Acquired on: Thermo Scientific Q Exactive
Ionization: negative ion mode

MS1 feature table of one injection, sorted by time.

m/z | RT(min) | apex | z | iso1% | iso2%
70.965 | 6.78 | 1.3e5 | - | - | -
838.338 | 6.81 | 1.4e5 | - | - | -
872.008 | 6.81 | 1.3e5 | - | - | -
499.989 | 6.81 | 1.2e5 | - | - | -
918.009 | 6.84 | 1.2e5 | - | - | -
585.997 | 6.84 | 1.2e5 | - | - | -
930.261 | 6.85 | 1.2e5 | 2 | 91 | -
237.061 | 6.85 | 1.4e5 | - | - | -
944.676 | 6.85 | 1.2e5 | - | - | -
821.669 | 6.85 | 1.2e5 | - | - | -
675.002 | 6.86 | 1.3e5 | - | - | -
555.322 | 6.87 | 1.3e5 | - | - | -
643.661 | 6.89 | 1.2e5 | - | - | -
818.341 | 6.89 | 1.2e5 | - | - | -
607.659 | 6.90 | 1.5e5 | - | - | -
875.337 | 6.91 | 1.2e5 | - | - | -
703.501 | 6.91 | 1.2e5 | - | - | -
122.976 | 6.93 | 2.9e5 | - | - | -
926.342 | 6.93 | 1.1e5 | - | - | -
243.027 | 6.94 | 1.4e5 | - | - | -
586.664 | 6.95 | 1.4e5 | - | - | -
288.619 | 6.95 | 6.7e5 | 2 | 39 | -
149.024 | 6.95 | 1.3e5 | - | - | -
694.333 | 6.95 | 1.2e5 | - | - | -
287.612 | 6.96 | 1.9e5 | - | - | -
836.507 | 6.96 | 1.4e5 | - | - | -
698.661 | 6.96 | 1.4e5 | - | - | -
189.004 | 6.96 | 1.5e5 | - | - | -
265.075 | 6.97 | 1.7e5 | - | - | -
243.046 | 6.97 | 1.6e5 | - | - | -
241.030 | 6.98 | 3.3e5 | - | - | -
208.986 | 6.98 | 1.6e5 | - | - | -
461.249 | 6.98 | 1.2e5 | - | - | -
295.609 | 6.98 | 4.1e5 | 2 | 37 | -
508.340 | 6.98 | 2.2e5 | - | - | -
604.297 | 6.98 | 1.8e5 | - | - | -
270.618 | 6.98 | 1.5e5 | - | - | -
602.302 | 6.99 | 6.1e5 | - | - | -
524.278 | 6.99 | 6.1e5 | 1 | 28 | -
554.346 | 6.99 | 4.8e5 | 1 | 29 | -
582.377 | 6.99 | 3.1e5 | - | - | -
410.201 | 6.99 | 2.1e5 | - | - | -
478.294 | 6.99 | 2.0e5 | - | - | -
142.998 | 6.99 | 2.0e5 | - | - | -
544.317 | 6.99 | 1.8e5 | - | - | -
476.278 | 6.99 | 1.6e5 | - | - | -
602.347 | 6.99 | 1.6e5 | - | - | -
226.012 | 6.99 | 1.4e5 | - | - | -
595.289 | 6.99 | 2.3e5 | - | - | -
509.123 | 6.99 | 1.8e5 | - | - | -
643.289 | 6.99 | 1.7e5 | - | - | -
339.145 | 6.99 | 1.5e5 | - | - | -
319.176 | 6.99 | 1.4e5 | - | - | -
321.174 | 6.99 | 1.2e5 | - | - | -
336.160 | 6.99 | 1.2e5 | - | - | -
500.278 | 7.00 | 6.9e5 | 1 | 30 | -
192.067 | 7.00 | 4.4e5 | - | - | -
264.636 | 7.00 | 3.5e5 | 2 | 30 | -
568.268 | 7.00 | 1.3e5 | - | - | -
600.323 | 7.00 | 3.4e5 | - | - | -
516.290 | 7.00 | 3.3e5 | - | - | -
603.305 | 7.00 | 2.0e5 | - | - | -
557.302 | 7.00 | 1.5e5 | - | - | -
528.308 | 7.00 | 1.5e5 | - | - | -
524.299 | 7.01 | 3.2e5 | 1 | 24 | -
100.004 | 7.01 | 2.4e5 | - | - | -
303.013 | 7.01 | 1.3e5 | - | - | -
544.268 | 7.01 | 1.2e5 | - | - | -
330.134 | 7.01 | 1.7e5 | - | - | -
305.160 | 7.01 | 1.6e5 | - | - | -
478.659 | 7.01 | 1.4e5 | - | - | -
307.158 | 7.02 | 1.6e5 | - | - | -
534.305 | 7.02 | 1.2e5 | - | - | -
571.288 | 7.02 | 1.2e5 | - | - | -
263.628 | 7.02 | 4.5e5 | - | - | -
137.987 | 7.02 | 2.1e5 | - | - | -
621.000 | 7.02 | 1.6e5 | - | - | -
231.077 | 7.02 | 1.5e5 | - | - | -
534.991 | 7.02 | 1.2e5 | - | - | -
106.041 | 7.03 | 4.1e5 | - | - | -
199.805 | 7.03 | 7.6e5 | - | - | -
154.934 | 7.03 | 1.3e5 | - | - | -
930.261 | 7.03 | 1.2e5 | - | - | -
595.497 | 7.04 | 3.3e5 | - | - | -
661.276 | 7.04 | 3.0e5 | 1 | 49 | -
696.996 | 7.04 | 1.7e5 | - | - | -
535.657 | 7.04 | 1.2e5 | - | - | -
528.263 | 7.05 | 4.6e5 | 1 | 30 | -
835.010 | 7.05 | 2.3e5 | - | - | -
657.334 | 7.05 | 2.0e5 | - | - | -
927.008 | 7.05 | 1.6e5 | - | - | -
764.006 | 7.05 | 1.5e5 | - | - | -
500.655 | 7.05 | 1.4e5 | - | - | -
676.000 | 7.05 | 1.3e5 | - | - | -
593.500 | 7.05 | 1.3e5 | - | - | -
984.004 | 7.05 | 1.3e5 | - | - | -
498.657 | 7.05 | 1.5e5 | - | - | -
919.506 | 7.06 | 1.3e5 | - | - | -
383.983 | 7.06 | 1.2e5 | - | - | -
264.130 | 7.06 | 1.8e5 | - | - | -
545.489 | 7.07 | 2.8e5 | - | - | -
497.992 | 7.07 | 1.5e5 | - | - | -
164.836 | 7.07 | 5.2e5 | - | - | -
197.808 | 7.07 | 4.9e5 | - | - | -
195.811 | 7.07 | 3.7e5 | - | - | -
511.998 | 7.07 | 1.2e5 | - | - | -
445.987 | 7.08 | 6.5e5 | - | - | -
837.007 | 7.08 | 5.1e5 | - | - | -
785.668 | 7.08 | 4.5e5 | - | - | -
178.051 | 7.08 | 1.5e5 | - | - | -
798.676 | 7.08 | 1.3e5 | - | - | -
749.001 | 7.08 | 1.1e5 | - | - | -
461.658 | 7.08 | 2.5e5 | - | - | -
70.926 | 7.08 | 2.1e5 | - | - | -
694.333 | 7.08 | 1.1e5 | - | - | -
466.983 | 7.09 | 7.8e5 | - | - | -
603.665 | 7.09 | 1.7e5 | - | - | -
180.946 | 7.09 | 1.6e5 | - | - | -
427.653 | 7.09 | 7.7e5 | - | - | -
549.996 | 7.09 | 2.2e5 | - | - | -
465.652 | 7.09 | 1.2e5 | - | - | -
390.321 | 7.09 | 1.2e5 | - | - | -
948.006 | 7.09 | 1.2e5 | - | - | -
839.669 | 7.09 | 1.2e5 | - | - | -
352.989 | 7.10 | 7.0e5 | - | - | -
178.949 | 7.10 | 2.8e5 | - | - | -
677.664 | 7.10 | 2.6e5 | - | - | -
639.667 | 7.10 | 2.5e5 | - | - | -
70.965 | 7.10 | 1.9e5 | - | - | -
72.963 | 7.10 | 1.5e5 | - | - | -
142.919 | 7.10 | 1.3e5 | - | - | -
141.031 | 7.10 | 1.3e5 | - | - | -
756.504 | 7.10 | 1.3e5 | - | - | -
462.490 | 7.10 | 1.2e5 | - | - | -
488.492 | 7.10 | 9.2e5 | - | - | -
783.005 | 7.10 | 6.1e5 | - | - | -
980.012 | 7.10 | 3.8e5 | - | - | -
838.505 | 7.10 | 2.5e5 | - | - | -
834.012 | 7.10 | 2.4e5 | - | - | -
676.333 | 7.10 | 2.1e5 | - | - | -
129.940 | 7.10 | 2.0e5 | - | - | -
945.508 | 7.10 | 1.9e5 | - | - | -
141.973 | 7.10 | 1.9e5 | - | - | -
804.667 | 7.10 | 1.8e5 | - | - | -
836.674 | 7.11 | 6.5e5 | - | - | -
492.486 | 7.11 | 6.1e5 | - | - | -
784.337 | 7.11 | 5.5e5 | - | - | -
840.002 | 7.11 | 5.4e5 | - | - | -
231.953 | 7.11 | 1.9e5 | - | - | -
944.676 | 7.11 | 1.7e5 | - | - | -
499.989 | 7.11 | 1.5e5 | - | - | -
931.260 | 7.11 | 1.4e5 | 1 | 78 | -
495.662 | 7.11 | 1.4e5 | - | - | -
172.098 | 7.11 | 1.4e5 | - | - | -
625.326 | 7.11 | 1.3e5 | - | - | -
693.668 | 7.11 | 1.3e5 | - | - | -
702.501 | 7.11 | 1.2e5 | - | - | -
446.653 | 7.11 | 5.3e5 | - | - | -
277.478 | 7.11 | 4.6e5 | - | - | -
542.494 | 7.11 | 4.3e5 | - | - | -
661.993 | 7.11 | 1.8e5 | - | - | -
276.479 | 7.12 | 7.1e5 | - | - | -
406.990 | 7.12 | 4.1e5 | - | - | -
594.499 | 7.12 | 2.2e5 | - | - | -
944.509 | 7.12 | 2.1e5 | - | - | -
821.669 | 7.12 | 1.4e5 | - | - | -
302.981 | 7.12 | 9.1e5 | - | - | -
596.496 | 7.12 | 4.2e5 | - | - | -
786.999 | 7.12 | 3.1e5 | - | - | -
554.656 | 7.12 | 2.4e5 | - | - | -
982.674 | 7.12 | 2.2e5 | - | - | -
331.978 | 7.12 | 1.2e5 | - | - | -
836.008 | 7.13 | 8.2e5 | - | - | -
946.007 | 7.13 | 3.8e5 | - | - | -
768.000 | 7.13 | 2.8e5 | - | - | -
571.991 | 7.13 | 2.5e5 | - | - | -
834.677 | 7.13 | 2.3e5 | - | - | -
890.507 | 7.13 | 1.8e5 | - | - | -
931.758 | 7.13 | 1.8e5 | - | - | -
247.980 | 7.13 | 1.7e5 | - | - | -
72.923 | 7.13 | 1.7e5 | - | - | -
140.923 | 7.13 | 1.3e5 | - | - | -
747.670 | 7.13 | 1.2e5 | - | - | -
876.002 | 7.13 | 1.1e5 | - | - | -
426.322 | 7.13 | 5.3e5 | - | - | -
640.998 | 7.13 | 3.6e5 | - | - | -
439.483 | 7.13 | 3.6e5 | - | - | -
675.668 | 7.13 | 2.5e5 | - | - | -
498.263 | 7.13 | 2.1e5 | - | - | -
782.006 | 7.13 | 1.8e5 | - | - | -
916.510 | 7.13 | 1.6e5 | - | - | -
379.490 | 7.13 | 1.4e5 | - | - | -
585.997 | 7.13 | 1.3e5 | - | - | -
929.762 | 7.13 | 1.3e5 | - | - | -
943.344 | 7.13 | 1.3e5 | - | - | -
275.481 | 7.14 | 7.1e5 | - | - | -
839.004 | 7.14 | 4.6e5 | - | - | -
659.997 | 7.14 | 3.9e5 | - | - | -
307.974 | 7.14 | 3.4e5 | - | - | -
143.970 | 7.14 | 2.0e5 | - | - | -
